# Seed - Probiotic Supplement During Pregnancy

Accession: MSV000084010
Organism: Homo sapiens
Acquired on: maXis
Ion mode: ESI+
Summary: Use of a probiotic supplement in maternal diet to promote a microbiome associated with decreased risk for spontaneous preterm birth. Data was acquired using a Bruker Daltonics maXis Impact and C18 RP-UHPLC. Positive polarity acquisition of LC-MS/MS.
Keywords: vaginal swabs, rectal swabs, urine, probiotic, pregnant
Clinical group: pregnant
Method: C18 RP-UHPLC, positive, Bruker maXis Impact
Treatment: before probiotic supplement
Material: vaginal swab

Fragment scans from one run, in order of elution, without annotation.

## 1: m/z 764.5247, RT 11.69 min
- above 25% of base peak: 764.524
- below 5%: 687.466 686.800 255.934 226.951 216.929 90.978

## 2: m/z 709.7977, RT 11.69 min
- above 25% of base peak: 687.806 687.469 687.135 686.803
- 5-25%: 708.166 707.167 688.137
- below 5%: 706.816 706.482 688.471 687.011 366.137 365.136 226.956

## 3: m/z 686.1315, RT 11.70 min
- above 25% of base peak: 686.130
- 5-25%: 683.123 682.610 667.452 661.449 602.954 505.337 467.311 438.291 389.249 380.248 243.943 226.952 129.990

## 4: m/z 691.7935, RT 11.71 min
- above 25% of base peak: 691.799 688.805 688.473 688.139 687.799
- 5-25%: 689.145 687.472 687.130 668.459 226.952 216.927
- below 5%: 688.072 667.794 158.963

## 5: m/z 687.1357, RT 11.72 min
- above 25% of base peak: 687.136
- below 5%: 685.438

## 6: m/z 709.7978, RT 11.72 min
- above 25% of base peak: 687.804 687.471 687.135 686.802
- 5-25%: 706.141 688.137 365.140
- below 5%: 708.161 707.157 706.816 706.465 688.479 686.730 226.955

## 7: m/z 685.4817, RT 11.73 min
- above 25% of base peak: 682.405 682.249 681.894 679.475 505.329 467.313 447.289 438.801 438.284 389.251 331.210

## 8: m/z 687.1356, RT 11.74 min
- above 25% of base peak: 687.136
- below 5%: 685.437

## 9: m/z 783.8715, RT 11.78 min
- above 25% of base peak: 783.871
- below 5%: 782.208 781.184 764.526 764.186 687.471 687.134 686.801 583.394 525.347 496.333 226.955 158.966 135.004

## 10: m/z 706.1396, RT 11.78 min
- above 25% of base peak: 706.147 687.471 687.136 686.801
- 5-25%: 687.804 226.951
- below 5%: 688.809 688.470 688.139 365.135 355.072 216.923 200.954 158.969

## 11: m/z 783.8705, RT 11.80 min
- above 25% of base peak: 783.871
- below 5%: 782.189 781.190 779.651 764.525 764.181 687.469 687.135 686.799 525.360 226.954 216.923 158.966

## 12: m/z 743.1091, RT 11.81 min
- above 25% of base peak: 687.805 687.468 687.135 686.802
- 5-25%: 688.142 265.966 226.955 200.954 175.038
